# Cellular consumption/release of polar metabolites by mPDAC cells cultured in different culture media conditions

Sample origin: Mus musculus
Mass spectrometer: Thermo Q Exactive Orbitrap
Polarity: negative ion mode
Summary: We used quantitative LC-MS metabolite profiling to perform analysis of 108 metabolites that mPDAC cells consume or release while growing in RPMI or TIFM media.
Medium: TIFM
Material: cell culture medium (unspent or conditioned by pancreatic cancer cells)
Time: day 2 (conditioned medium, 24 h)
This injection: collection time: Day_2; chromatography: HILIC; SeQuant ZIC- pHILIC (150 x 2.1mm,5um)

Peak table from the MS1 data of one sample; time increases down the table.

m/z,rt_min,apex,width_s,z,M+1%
169.851,3.66,6.0e4,19,-,-
132.869,3.66,5.3e4,19,-,-
114.903,3.66,4.1e4,13,-,-
187.907,3.66,3.9e4,19,-,-
134.866,3.66,3.5e4,12,-,-
205.869,3.66,2.0e4,8,-,-
223.800,3.66,2.0e4,13,-,-
135.946,3.68,6.5e4,91,-,-
178.817,3.68,2.5e4,16,-,-
104.004,3.68,2.0e4,21,-,-
242.015,3.70,9.6e4,12,-,-
216.832,3.70,6.3e4,13,-,-
297.920,3.70,2.9e4,16,-,-
107.935,3.72,1.9e5,18,-,-
159.480,3.72,3.1e4,10,-,-
206.050,3.74,4.2e4,10,-,-
141.925,3.74,2.7e4,17,-,-
138.971,3.74,2.6e4,29,-,-
186.115,3.74,2.4e4,17,-,-
229.041,3.78,4.0e4,12,-,-
136.045,3.78,2.1e4,23,-,-
248.082,3.80,3.1e4,14,-,-
81.046,3.80,2.1e4,25,-,-
176.040,3.82,1.2e5,11,-,-
298.959,3.82,1.2e5,11,-,-
125.901,3.82,7.3e4,17,-,-
114.021,3.82,3.6e4,21,-,-
75.012,3.82,3.5e4,16,-,-
376.937,3.82,2.3e4,9,-,-
101.025,3.84,4.8e4,15,-,-
145.052,3.84,3.4e4,35,-,-
126.988,3.86,2.7e4,9,-,-
233.926,3.86,2.2e4,9,-,-
205.093,3.86,2.2e4,19,-,-
462.858,3.86,2.1e4,12,-,-
334.961,3.86,2.0e4,7,-,-
107.935,3.88,7.7e4,13,-,-
75.007,3.88,3.3e4,12,-,-
174.024,3.90,6.0e4,15,-,-
169.001,3.90,3.6e4,12,-,-
379.146,3.90,3.5e4,17,-,-
159.490,3.92,3.2e4,7,-,-
229.031,3.92,2.0e4,15,-,-
159.031,3.92,2.0e4,10,-,-
153.983,3.95,1.7e5,12,-,-
191.058,3.95,5.0e4,16,-,-
252.886,3.97,7.4e4,42,-,-
77.015,3.97,6.3e4,41,-,-
357.035,3.97,5.7e4,10,-,-
139.078,3.97,3.7e4,16,-,-
206.952,3.97,2.3e4,51,-,-
182.962,3.99,2.8e4,7,-,-
138.069,3.99,2.7e4,17,-,-
134.974,4.01,2.6e4,16,-,-
153.043,4.01,2.1e4,9,-,-
87.046,4.03,5.3e4,18,-,-
141.925,4.03,3.2e4,11,-,-
104.004,4.05,2.1e4,11,-,-
133.043,4.05,2.0e4,12,-,-
159.068,4.07,4.9e4,17,-,-
184.970,4.07,4.0e4,121,-,-
192.090,4.07,3.1e4,16,-,-
115.077,4.07,2.9e4,19,-,-
138.057,4.07,2.2e4,22,-,-
313.934,4.07,2.1e4,39,-,-
151.008,4.07,2.0e4,13,-,-
147.067,4.09,8.7e4,12,-,-
227.069,4.09,4.6e4,16,-,-
115.005,4.09,3.0e4,45,-,-
267.093,4.11,2.3e5,15,1,16
320.898,4.11,3.6e4,57,-,-
270.891,4.11,3.6e4,75,-,-
277.966,4.11,3.4e4,42,-,-
168.068,4.11,2.4e4,21,-,-
460.850,4.11,1.9e4,30,-,-
76.971,4.13,1.4e5,63,-,-
220.938,4.13,4.2e4,34,-,-
193.102,4.13,2.4e4,22,-,-
194.941,4.13,2.2e4,51,-,-
159.487,4.15,3.3e4,24,-,-
144.068,4.15,2.0e4,18,-,-
125.902,4.17,2.2e4,6,-,-
485.138,4.19,2.9e4,11,-,-
423.937,4.21,4.0e4,17,-,-
138.040,4.21,2.3e4,21,-,-
366.002,4.23,6.8e4,13,-,-
376.860,4.23,2.2e4,35,-,-
119.977,4.23,2.1e4,12,-,-
133.993,4.25,1.8e5,13,-,-
175.009,4.25,2.8e4,15,-,-
204.915,4.25,2.2e4,30,-,-
299.916,4.25,2.0e4,65,-,-
104.004,4.25,2.0e4,7,-,-
163.092,4.27,3.3e4,10,-,-
131.495,4.27,2.9e4,6,-,-
114.057,4.27,2.0e4,34,-,-
228.934,4.29,4.4e4,111,-,-
423.931,4.29,2.9e4,13,-,-
637.949,4.29,2.8e4,24,-,-
111.035,4.29,2.2e4,13,-,-
111.016,4.31,1.4e5,6,-,-
111.010,4.31,7.0e4,11,-,-
111.033,4.31,5.4e4,10,-,-
111.015,4.31,3.5e4,11,-,-
151.014,4.33,9.5e4,13,-,-
194.048,4.33,7.7e4,11,-,-
195.004,4.33,3.2e4,11,-,-
133.003,4.33,3.1e4,10,-,-
357.104,4.35,6.2e4,12,-,-
115.034,4.35,2.9e4,11,-,-
255.994,4.35,2.7e4,16,-,-
207.089,4.35,2.4e4,13,-,-
753.671,4.35,2.1e4,29,-,-
112.018,4.37,1.3e5,11,-,-
284.988,4.37,4.6e4,13,-,-
126.954,4.37,2.7e4,11,-,-
144.050,4.39,8.5e4,6,-,-
111.026,4.39,6.0e4,10,-,-
172.996,4.39,3.8e4,12,-,-
78.919,4.39,3.1e4,34,-,-
133.925,4.39,2.5e4,49,-,-
662.401,4.39,2.1e4,60,-,-
212.004,4.41,8.4e4,12,-,-
80.917,4.41,4.1e4,17,-,-
161.039,4.41,2.7e4,7,-,-
76.971,4.45,1.2e5,8,-,-
115.005,4.45,3.1e4,11,-,-
179.036,4.45,2.5e4,28,-,-
159.486,4.47,3.4e4,15,-,-
378.035,4.47,3.1e4,7,-,-
637.932,4.47,2.7e4,15,-,-
248.082,4.47,2.0e4,25,-,-
360.891,4.47,2.0e4,28,-,-
136.992,4.49,6.4e4,15,-,-
335.014,4.49,6.2e4,10,-,-
144.050,4.51,1.6e5,15,-,-
141.925,4.51,4.1e4,32,-,-
423.947,4.51,2.7e4,7,-,-
865.180,4.51,2.2e4,32,-,-
163.051,4.53,4.0e4,15,-,-
188.067,4.53,3.6e4,21,-,-
206.952,4.53,2.2e4,46,-,-
259.923,4.53,2.1e4,65,-,-
181.102,4.55,1.2e5,16,-,-
188.941,4.55,6.8e4,180,-,-
281.110,4.55,6.1e4,15,-,-
98.968,4.57,1.6e5,19,-,-
122.969,4.57,6.6e4,187,-,-
77.015,4.57,4.8e4,17,-,-
115.004,4.57,2.3e4,12,-,-
115.041,4.59,5.2e4,21,-,-
267.093,4.61,4.8e4,19,-,-
415.981,4.63,3.9e4,16,-,-
94.978,4.63,3.4e4,25,-,-
277.934,4.63,2.0e4,57,-,-
243.018,4.65,2.7e4,15,-,-
144.031,4.69,3.7e4,24,-,-
420.858,4.69,2.1e4,34,-,-
351.863,4.71,2.6e4,19,-,-
76.971,4.73,1.3e5,17,-,-
137.942,4.73,3.4e4,49,-,-
93.010,4.73,2.3e4,15,-,-
310.904,4.75,4.0e4,35,-,-
414.879,4.75,3.8e4,64,-,-
290.896,4.75,2.0e4,19,-,-
254.884,4.77,9.1e4,54,-,-
540.835,4.77,2.2e4,8,-,-
336.901,4.80,1.1e5,91,-,-
499.153,4.80,2.4e4,98,-,-
358.883,4.82,3.1e4,94,-,-
411.093,4.84,6.9e4,115,-,-
326.190,4.84,2.2e4,24,-,-
294.906,4.84,2.0e4,46,-,-
139.065,4.86,1.9e5,16,-,-
298.916,4.86,8.9e4,113,1,22
423.940,4.86,3.3e4,10,-,-
280.117,4.86,2.7e4,11,-,-
233.976,4.86,2.0e4,46,-,-
258.923,4.88,7.8e4,162,-,-
118.034,4.88,5.4e4,13,-,-
389.094,4.88,3.9e4,22,-,-
662.409,4.88,2.0e4,13,-,-
90.020,4.90,1.6e5,13,-,-
134.062,4.90,2.3e4,15,-,-
553.719,4.90,2.0e4,6,-,-
118.993,4.92,3.7e4,149,-,-
131.036,4.94,3.0e4,43,-,-
132.013,4.96,6.5e4,16,-,-
104.004,4.96,2.5e4,34,-,-
115.004,4.96,2.5e4,12,-,-
185.014,4.98,8.2e4,13,-,-
362.921,4.98,3.7e4,11,-,-
233.926,4.98,2.2e4,19,-,-
86.025,4.98,2.1e4,14,-,-
284.943,5.00,2.1e5,12,-,-
277.966,5.00,5.3e4,39,-,-
94.985,5.00,3.7e4,23,-,-
285.943,5.00,2.6e4,13,-,-
405.013,5.00,2.2e4,18,-,-
112.972,5.02,4.2e4,13,-,-
330.089,5.02,2.7e4,14,-,-
286.940,5.02,2.0e4,13,-,-
138.989,5.04,9.8e4,84,-,-
210.933,5.04,4.1e4,24,-,-
94.978,5.04,3.7e4,8,-,-
115.922,5.04,3.1e4,22,-,-
122.026,5.04,2.8e4,47,-,-
637.938,5.04,2.1e4,11,-,-
231.046,5.06,5.4e4,17,-,-
334.992,5.10,2.2e4,8,-,-
299.916,5.10,2.0e4,19,-,-
83.037,5.12,4.1e4,13,-,-
160.951,5.12,2.6e4,34,-,-
275.937,5.12,2.3e4,45,-,-
160.009,5.14,7.5e4,13,-,-
113.050,5.14,2.9e4,16,-,-
116.026,5.14,2.3e4,51,-,-
80.012,5.16,9.3e4,104,-,-
400.058,5.16,7.9e4,18,-,-
162.961,5.16,3.0e4,58,-,-
260.931,5.16,2.2e4,18,-,-
399.061,5.16,2.0e4,20,-,-
281.101,5.18,1.2e5,10,-,-
322.080,5.18,6.4e4,17,-,-
313.933,5.18,3.5e4,17,-,-
236.955,5.18,3.0e4,16,-,-
148.045,5.18,2.6e4,10,-,-
290.132,5.18,2.6e4,13,-,-
237.952,5.18,2.5e4,12,-,-
392.072,5.20,1.2e5,19,1,17
208.936,5.20,6.9e4,79,-,-
129.020,5.20,6.5e4,21,-,-
409.088,5.20,2.0e4,13,-,-
149.048,5.22,5.0e4,13,-,-
334.973,5.22,2.1e4,6,-,-
250.041,5.22,2.1e4,18,-,-
76.971,5.24,1.4e5,41,-,-
134.037,5.24,5.7e4,16,-,-
174.956,5.24,5.0e4,59,-,-
334.899,5.28,4.3e4,7,-,-
302.067,5.28,2.7e4,10,-,-
401.102,5.28,2.1e4,23,-,-
258.917,5.30,4.5e4,11,-,-
94.985,5.30,4.1e4,4,-,-
159.485,5.30,3.0e4,7,-,-
243.082,5.30,2.7e4,11,-,-
256.921,5.31,1.5e5,11,-,-
865.174,5.31,2.4e4,8,-,-
338.040,5.33,1.5e5,26,1,9
84.952,5.33,1.2e5,11,-,-
153.088,5.33,5.7e4,17,-,-
260.062,5.33,2.4e4,10,-,-
96.986,5.35,4.6e4,79,-,-
145.025,5.37,6.7e4,24,-,-
462.176,5.37,5.0e4,14,1,21
227.999,5.37,3.7e4,18,-,-
94.990,5.37,2.1e4,38,-,-
147.046,5.39,5.2e4,14,-,-
117.057,5.39,2.0e4,20,-,-
159.490,5.41,3.3e4,6,-,-
355.048,5.41,2.4e4,21,-,-
481.198,5.43,8.6e4,22,1,32
133.062,5.43,6.9e4,19,-,-
84.952,5.43,5.2e4,6,-,-
112.018,5.43,2.9e4,16,-,-
371.012,5.43,2.8e4,23,-,-
334.992,5.43,2.2e4,10,-,-
472.071,5.43,2.1e4,8,-,-
324.989,5.45,1.9e5,22,1,11
190.020,5.45,1.1e5,19,-,-
327.047,5.45,9.1e4,19,-,-
286.070,5.45,5.1e4,18,1,32
434.091,5.45,4.6e4,12,-,-
244.061,5.45,4.4e4,16,-,-
111.025,5.45,2.5e4,7,-,-
556.246,5.45,2.4e4,14,-,-
739.195,5.45,2.1e4,8,-,-
266.049,5.45,2.0e4,18,-,-
135.069,5.47,1.2e5,14,-,-
494.125,5.47,7.6e4,12,-,-
410.091,5.47,4.5e4,11,-,-
509.118,5.47,4.1e4,12,-,-
200.058,5.47,3.7e4,17,-,-
583.274,5.47,3.0e4,24,-,-
541.226,5.47,2.7e4,19,-,-
443.027,5.47,2.6e4,23,-,-
487.136,5.49,1.8e5,13,1,20
361.001,5.49,1.3e5,19,1,16
166.019,5.49,9.0e4,14,-,-
305.039,5.49,7.4e4,19,-,-
325.047,5.49,7.2e4,17,2,25
304.081,5.49,7.0e4,19,-,-
569.259,5.49,5.1e4,22,1,43
326.044,5.49,4.6e4,12,-,-
173.103,5.49,4.4e4,16,-,-
598.983,5.49,3.8e4,24,1,36
415.070,5.49,3.5e4,20,-,-
115.005,5.49,3.2e4,20,-,-
166.995,5.49,3.0e4,53,-,-
509.221,5.49,2.6e4,16,-,-
179.086,5.49,2.0e4,16,-,-
322.991,5.51,1.8e5,23,1,15
76.971,5.51,1.5e5,10,-,-
425.017,5.51,1.5e5,20,1,20
265.046,5.51,1.4e5,20,-,-
669.090,5.51,4.2e4,12,-,-
438.979,5.51,4.1e4,22,-,-
365.050,5.51,3.7e4,23,-,-
591.111,5.51,3.1e4,12,-,-
87.046,5.51,2.7e4,35,-,-
531.099,5.51,2.1e4,11,-,-
580.973,5.51,2.0e4,18,-,-
555.244,5.53,8.0e4,20,-,-
342.990,5.53,5.7e4,18,-,-
502.994,5.53,5.4e4,22,-,-
88.041,5.53,3.1e4,29,-,-
112.041,5.53,1.9e4,18,-,-
159.484,5.55,2.9e4,16,-,-
170.033,5.55,2.4e4,14,-,-
138.021,5.55,2.0e4,23,-,-
475.118,5.57,9.0e4,13,1,20
381.009,5.57,4.9e4,24,-,-
181.052,5.57,4.7e4,16,-,-
265.077,5.57,4.5e4,23,-,-
110.026,5.57,2.4e4,28,-,-
553.719,5.57,2.0e4,8,-,-
135.946,5.59,6.2e4,20,-,-
424.020,5.59,3.7e4,25,-,-
423.933,5.59,2.5e4,10,-,-
440.101,5.59,2.3e4,10,-,-
163.063,5.63,3.5e4,29,-,-
113.000,5.63,3.0e4,52,-,-
231.046,5.65,1.3e5,18,1,11
392.144,5.65,1.0e5,14,1,17
386.124,5.65,1.0e5,13,1,21
173.047,5.65,5.1e4,14,-,-
137.942,5.65,2.5e4,31,-,-
76.971,5.67,1.6e5,11,-,-
196.030,5.67,9.4e4,16,-,-
350.863,5.67,9.2e4,30,-,-
115.005,5.67,3.4e4,12,-,-
414.879,5.67,3.4e4,27,-,-
173.959,5.69,1.0e5,42,-,-
405.013,5.69,4.9e4,14,-,-
209.117,5.71,5.6e4,17,-,-
423.970,5.71,2.8e4,5,-,-
185.058,5.71,2.1e4,23,-,-
343.075,5.71,1.9e4,13,-,-
316.019,5.73,2.1e5,12,1,11
232.927,5.73,1.3e5,34,-,-
196.905,5.73,8.6e4,54,-,-
178.019,5.73,7.2e4,16,-,-
147.069,5.73,5.9e4,17,-,-
198.025,5.73,3.6e4,12,-,-
270.891,5.73,3.2e4,31,-,-
402.119,5.73,2.8e4,10,-,-
400.017,5.73,2.6e4,12,-,-
104.004,5.73,2.2e4,28,-,-
170.998,5.75,2.1e5,154,-,-
322.039,5.75,2.0e5,13,-,-
91.041,5.75,1.6e5,16,-,-
411.093,5.75,6.8e4,32,1,25
274.883,5.75,5.2e4,27,-,-
310.904,5.75,4.7e4,25,-,-
210.933,5.75,3.6e4,26,-,-
485.137,5.75,2.6e4,14,-,-
93.010,5.75,2.4e4,30,-,-
865.169,5.75,2.0e4,8,-,-
120.047,5.77,2.4e5,14,-,-
273.885,5.77,1.1e5,38,-,-
379.104,5.77,1.0e5,17,-,-
254.884,5.77,8.3e4,31,-,-
208.936,5.77,7.8e4,29,-,-
158.047,5.77,6.7e4,14,-,-
277.966,5.77,3.7e4,30,-,-
196.912,5.77,3.0e4,30,-,-
138.041,5.77,2.5e4,11,-,-
181.030,5.77,2.4e4,19,-,-
143.036,5.77,2.3e4,45,-,-
237.000,5.77,2.0e4,19,-,-
332.014,5.79,8.2e4,14,-,-
252.886,5.79,7.8e4,30,-,-
119.051,5.79,5.7e4,16,-,-
74.024,5.79,5.4e4,13,-,-
117.037,5.79,5.0e4,14,-,-
278.092,5.79,3.6e4,10,-,-
337.030,5.79,3.1e4,15,-,-
323.038,5.79,2.4e4,14,-,-
93.047,5.79,2.0e4,13,-,-
126.021,5.81,1.3e5,17,-,-
174.956,5.81,7.2e4,34,-,-
201.115,5.81,3.5e4,23,-,-
106.051,5.81,2.8e4,19,-,-
227.131,5.81,2.0e4,17,-,-
131.038,5.83,1.0e5,17,-,-
135.026,5.83,6.1e4,10,-,-
284.112,5.83,3.6e4,13,-,-
380.107,5.83,2.1e4,20,-,-
104.004,5.83,2.0e4,5,-,-
197.007,5.85,8.2e4,24,-,-
